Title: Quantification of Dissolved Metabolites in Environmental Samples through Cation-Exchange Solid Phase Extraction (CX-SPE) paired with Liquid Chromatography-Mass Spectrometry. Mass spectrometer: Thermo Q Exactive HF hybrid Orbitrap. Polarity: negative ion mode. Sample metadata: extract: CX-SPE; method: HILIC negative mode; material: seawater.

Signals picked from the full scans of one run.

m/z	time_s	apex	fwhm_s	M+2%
85.003	3	2.7e5	4	-
82.029	3	2.5e5	4	-
94.004	3	2.4e5	4	-
84.008	3	2.2e5	4	-
83.000	3	1.9e5	6	-
109.003	3	1.8e5	4	-
99.990	3	1.7e5	5	-
100.003	3	1.4e5	4	-
112.003	3	1.3e5	4	-
117.019	3	1.3e5	4	-
114.019	3	1.2e5	4	-
83.995	3	1.2e5	4	-
110.024	3	9.3e4	4	-
106.016	5	1.1e5	5	-
89.013	6	1.8e5	9	-
99.055	8	1.9e5	9	-
82.953	8	1.3e5	4	-
100.003	8	9.7e4	12	-
84.044	8	7.4e4	9	-
112.039	8	6.6e4	69	-
99.925	9	2.7e5	6	-
116.024	9	2.3e5	5	-
175.062	9	2.2e5	4	-
202.073	9	1.7e5	4	-
133.040	9	1.6e5	6	-
121.040	9	1.4e5	5	-
88.987	9	1.3e5	12	-
173.046	9	1.3e5	6	-
85.040	9	1.2e5	16	-
119.024	9	1.2e5	6	-
111.019	9	1.2e5	19	-
112.014	9	1.1e5	11	-
112.984	9	1.1e5	26	-
155.035	9	9.6e4	4	-
103.003	9	9.4e4	10	-
199.073	9	8.9e4	5	-
87.019	9	8.2e4	11	-
121.043	9	8.0e4	4	-
147.030	9	6.5e4	6	-
150.030	9	6.1e4	5	-
98.955	9	5.9e4	19	-
139.050	9	5.8e4	25	-
151.051	9	5.7e4	15	-
101.035	9	5.2e4	25	-
115.920	9	4.1e4	3	-
178.073	9	3.9e4	6	-
198.078	10	2.4e5	5	-
112.998	10	2.1e5	21	-
115.003	10	2.1e5	14	-
160.051	10	1.5e5	4	-
184.062	10	1.3e5	5	-
210.078	10	1.2e5	6	-
228.089	10	9.6e4	16	-
158.046	10	9.3e4	9	-
174.067	10	8.9e4	16	-
243.100	10	7.7e4	22	-
82.960	10	7.4e4	14	-
157.011	10	7.2e4	31	-
124.001	10	4.6e4	18	-
176.094	10	4.2e4	6	-
308.048	10	3.5e4	7	-
87.008	11	2.4e5	39	-
212.017	11	1.6e5	8	-
165.019	11	1.4e5	11	-
158.071	11	9.0e4	6	-
61.005	11	8.5e4	12	-
129.055	11	7.7e4	62	-
101.023	11	6.8e4	19	-
116.034	11	6.6e4	6	-
199.097	11	5.9e4	59	-
239.093	11	5.0e4	9	-
61.027	12	1.1e5	12	-
212.133	12	1.0e5	16	-
61.017	12	9.8e4	8	-
165.040	12	5.2e4	33	-
126.019	12	3.6e4	8	-
188.939	13	8.5e4	31	-
112.051	13	4.4e4	14	-
61.002	14	2.3e5	6	-
167.053	14	1.3e5	14	-
95.975	14	1.2e5	73	-
122.024	14	6.4e4	35	-
96.008	15	2.0e5	21	-
134.071	15	1.5e5	17	-
113.060	15	5.0e4	49	-
152.034	15	3.6e4	5	-
148.952	15	2.0e5	283	-
226.108	15	1.5e5	15	-
117.091	15	1.3e5	62	-
95.060	15	6.7e4	69	-
134.046	15	5.8e4	18	-
157.086	15	3.9e4	16	-
61.115	17	2.0e5	25	-
128.034	17	1.0e5	33	-
143.070	17	6.6e4	84	-
225.089	18	1.6e5	8	-
156.056	18	1.3e5	8	-
142.040	18	1.3e5	11	-
169.052	18	1.2e5	7	-
191.094	18	1.2e5	11	-
203.093	18	1.1e5	22	-
215.094	18	9.0e4	6	-
133.059	18	8.6e4	19	-
227.105	18	7.7e4	26	-
172.070	18	7.5e4	6	-
178.062	18	7.3e4	10	-
189.089	18	5.2e4	8	-
121.059	18	5.1e4	17	-
147.056	18	5.0e4	17	-
181.051	18	4.9e4	10	-
72.008	19	2.1e5	64	-
144.056	19	2.7e5	8	-
162.078	19	2.0e5	8	-
174.078	19	1.5e5	11	-
161.046	19	1.5e5	9	-
115.029	19	1.1e5	7	-
188.093	19	9.4e4	17	-
237.089	19	9.2e4	16	-
239.105	19	8.2e4	16	-
201.089	19	7.7e4	9	-
135.030	19	7.4e4	18	-
191.057	19	5.3e4	16	-
100.960	19	5.2e4	18	-
168.030	19	5.0e4	17	-
257.240	19	4.9e4	7	-
96.056	20	2.8e5	9	-
111.055	20	2.7e5	6	-
172.062	20	2.6e5	11	-
177.077	20	2.5e5	17	-
108.056	20	2.5e5	9	-
189.078	20	2.5e5	5	-
116.024	20	2.4e5	9	-
162.067	20	2.4e5	6	-
146.071	20	2.4e5	9	-
135.067	20	2.3e5	9	-
173.083	20	2.2e5	8	-
97.040	20	2.1e5	8	-
108.019	20	2.0e5	6	-
69.008	20	1.9e5	8	-
149.046	20	1.9e5	19	-
146.035	20	1.7e5	5	-
190.073	20	1.6e5	18	-
119.060	20	1.6e5	9	-
135.055	20	1.6e5	8	-
185.083	20	1.6e5	8	-
216.089	20	1.6e5	11	-
94.029	20	1.4e5	23	-
183.067	20	1.4e5	15	-
200.094	20	1.3e5	16	-
201.078	20	1.3e5	9	-
160.062	20	1.2e5	7	-
125.035	20	1.1e5	18	-
104.024	20	1.0e5	13	-
229.084	20	1.0e5	5	-
164.082	20	9.3e4	19	-
134.059	20	8.4e4	6	-
230.105	20	8.1e4	15	-
211.074	20	8.0e4	11	-
137.046	20	7.6e4	17	-
199.062	20	7.1e4	15	-
223.073	20	6.8e4	7	-
187.073	20	6.2e4	18	-
197.083	20	6.2e4	17	-
179.057	20	6.1e4	14	-
149.082	20	5.7e4	6	-
150.030	20	5.2e4	15	-
200.057	20	5.1e4	8	-
125.071	20	4.8e4	5	-
129.030	20	4.7e4	8	-
215.105	20	4.2e4	14	-
137.071	20	4.0e4	15	-
241.218	21	4.2e4	27	-
108.045	21	4.1e4	12	-
420.170	21	3.9e4	6	-
144.975	23	7.2e4	30	-
61.036	23	6.8e4	25	-
76.987	23	5.8e4	11	-
170.082	23	4.1e4	32	-
227.315	23	7.2e4	6	-
250.145	23	4.5e4	14	-
61.027	24	6.5e4	7	-
116.933	25	1.8e5	62	-
227.308	25	6.1e4	9	-
100.039	26	2.2e5	102	-
212.131	26	8.7e4	9	-
138.910	26	3.9e4	7	-
167.053	27	1.3e5	9	-
117.055	27	4.4e4	23	-
122.967	28	1.8e5	85	-
272.019	28	1.6e5	86	-
108.019	28	1.5e5	5	-
176.057	28	6.4e4	27	-
215.082	28	5.2e4	7	-
96.044	28	4.7e4	5	-
126.030	28	4.3e4	12	-
254.104	28	3.5e4	15	-
228.932	29	4.1e4	23	-
84.019	30	8.6e4	7	-
146.024	30	8.6e4	31	-
229.063	30	7.6e4	83	-
255.100	30	4.9e4	15	-
226.010	31	5.5e4	26	-
225.077	31	4.2e4	13	-
124.001	31	3.7e4	12	-
233.155	32	7.2e4	15	-
129.030	32	5.1e4	16	-
273.076	32	4.8e4	15	-
238.128	33	8.2e4	74	-
393.009	33	4.0e4	72	-
200.173	34	5.5e4	37	-
269.103	34	4.0e4	31	-
167.836	34	3.8e4	13	-
292.192	35	4.3e4	12	-
203.093	36	6.1e4	7	-
237.089	36	5.3e4	8	-
146.054	36	4.6e4	6	-
257.240	36	4.4e4	19	-
146.046	36	4.3e4	5	-
215.093	36	4.0e4	6	-
288.058	36	3.8e4	8	-
122.035	37	2.1e5	8	-
61.002	37	1.9e5	5	-
76.987	37	9.3e4	6	-
138.030	37	7.7e4	26	-
205.051	37	3.7e4	29	-
82.960	38	5.8e4	53	-
179.057	38	5.3e4	5	-
227.288	38	5.3e4	6	-
178.062	38	4.4e4	25	-
137.046	39	5.3e4	13	-
147.030	39	3.9e4	6	-
212.018	42	1.5e5	34	-
212.134	42	1.3e5	18	-
63.961	42	6.0e4	7	-
162.982	42	4.6e4	11	-
116.958	42	4.0e4	19	-
93.020	43	6.5e4	10	-
339.905	43	6.3e4	30	-
215.009	43	5.5e4	59	-
421.169	43	5.4e4	72	-
111.008	43	4.8e4	32	-
379.138	43	4.0e4	8	-
129.091	44	1.0e5	41	-
117.045	44	6.2e4	39	-
61.036	44	5.8e4	8	-
326.188	44	4.4e4	16	-
108.044	44	3.8e4	11	-
170.101	45	5.0e4	63	-
242.105	45	3.9e4	13	-
177.077	46	2.4e5	13	-
123.067	46	2.4e5	13	-
162.078	46	2.3e5	12	-
149.046	46	1.8e5	24	-
109.051	46	1.2e5	10	-
164.082	46	9.5e4	10	-
94.040	46	8.4e4	42	-
84.027	46	8.1e4	33	-
337.331	46	7.8e4	20	-
149.082	46	6.0e4	23	-
93.028	46	5.6e4	9	-
176.094	46	5.2e4	24	-
148.112	47	9.0e4	13	-
199.073	47	6.1e4	20	-
211.074	47	5.0e4	11	-
121.040	48	1.5e5	12	-
160.062	48	1.0e5	25	-
150.030	48	5.3e4	25	-
255.100	48	4.7e4	6	-
111.044	48	4.0e4	18	-
198.078	49	2.1e5	11	-
134.071	49	1.8e5	14	-
76.987	49	1.5e5	11	-
79.029	49	1.3e5	7	-
135.055	49	1.2e5	17	-
137.035	49	1.1e5	67	-
165.077	49	1.1e5	12	-
135.030	49	9.1e4	18	-
131.043	49	5.8e4	22	-
76.003	49	5.5e4	9	-
199.062	49	5.4e4	44	-
137.071	49	5.0e4	7	-
122.024	49	4.8e4	4	-
187.073	49	4.6e4	19	-
176.057	49	4.5e4	10	-
312.172	49	3.9e4	22	-
152.082	49	3.7e4	21	-
107.060	49	3.5e4	11	-
167.053	49	1.4e5	47	-
102.055	49	9.3e4	85	-
227.276	49	7.3e4	7	-
171.102	49	6.3e4	24	-
136.991	49	6.3e4	52	-
285.271	49	4.8e4	8	-
114.055	49	3.9e4	13	-
254.104	49	3.9e4	9	-
65.997	50	2.5e5	15	-
138.066	50	2.5e5	24	-
108.019	50	2.4e5	8	-
104.024	50	1.2e5	12	-
120.019	50	8.2e4	10	-
84.044	50	7.9e4	13	-
164.046	50	7.6e4	29	-
140.046	50	7.4e4	16	-
193.073	50	6.6e4	34	-
179.057	50	6.0e4	11	-
191.057	50	5.7e4	28	-
200.057	50	5.5e4	19	-
243.088	50	4.7e4	9	-
151.070	50	4.2e4	7	-
147.056	50	4.1e4	11	-
116.034	50	3.9e4	17	-
215.082	50	3.8e4	11	-
168.030	50	3.7e4	8	-
252.100	50	3.6e4	9	-
160.070	50	3.5e4	8	-
123.019	51	5.5e4	55	-
178.054	52	5.1e4	44	-
249.970	53	1.3e5	86	-
98.035	53	7.6e4	11	-
66.017	53	5.2e4	12	-
103.039	53	4.3e4	10	-
382.207	53	4.1e4	9	-
67.029	54	1.6e5	25	-
211.277	54	8.9e4	27	-
115.014	54	5.7e4	10	-
83.043	54	5.6e4	9	-
189.089	54	4.1e4	6	-
154.087	55	1.3e5	85	-
250.145	55	5.3e4	21	-
173.957	55	4.7e4	17	-
101.035	55	3.9e4	43	-
183.004	55	3.7e4	8	-
143.107	56	2.2e5	55	-
235.121	56	1.5e5	74	-
166.014	56	4.5e4	74	-
139.975	57	3.7e4	7	-
154.947	58	1.3e5	78	-
174.067	58	8.1e4	13	-
179.057	58	7.0e4	21	-
61.036	58	6.4e4	28	-
379.138	58	4.6e4	5	-
269.103	58	4.4e4	24	-
134.046	58	3.8e4	19	-
198.954	58	3.8e4	28	-
255.100	59	4.0e4	14	-
91.039	60	4.8e4	29	-
127.075	60	4.7e4	75	-
257.240	60	4.4e4	24	-
126.904	60	4.2e4	19	-
337.906	61	1.2e5	83	-
473.283	61	9.0e4	55	-
227.057	61	4.4e4	25	-
168.030	61	4.4e4	5	-
292.192	61	4.1e4	9	-
235.953	61	3.5e4	8	-
61.027	62	1.0e5	32	-
124.001	62	3.9e4	10	-
248.080	62	3.7e4	14	-
90.009	63	2.3e5	4	-
175.062	63	2.3e5	32	-
135.067	63	2.1e5	13	-
144.056	63	2.0e5	5	-
89.013	63	1.8e5	4	-
172.062	63	1.7e5	5	-
116.024	63	1.7e5	5	-
161.083	63	1.4e5	12	-
216.089	63	9.8e4	5	-
191.093	63	8.0e4	8	-
201.089	63	7.5e4	12	-
155.035	63	5.9e4	36	-
147.030	63	5.7e4	21	-
121.059	63	4.8e4	34	-
218.105	63	4.5e4	9	-
197.083	63	4.5e4	10	-
176.057	63	4.3e4	14	-
178.073	63	3.8e4	13	-
187.073	63	3.7e4	6	-
122.035	64	2.5e5	4	-
123.067	64	2.3e5	6	-
139.050	64	7.0e4	37	-
122.071	64	5.9e4	28	-
129.030	64	4.3e4	17	-
312.172	65	4.0e4	25	-
61.017	66	8.6e4	9	-
339.905	67	6.2e4	30	-
239.093	67	4.6e4	33	-
158.035	67	3.6e4	15	-
386.183	67	3.8e4	30	-
61.027	68	7.8e4	20	-
117.055	68	4.4e4	26	-
141.066	68	3.5e4	10	-
76.987	69	9.4e4	4	-
109.941	69	4.8e4	32	-
115.050	69	4.7e4	21	-
205.073	69	4.4e4	5	-
136.942	69	3.7e4	11	-
69.008	70	1.3e5	6	-
104.024	70	1.2e5	20	-
143.034	70	1.0e5	53	-
328.156	70	5.4e4	63	-
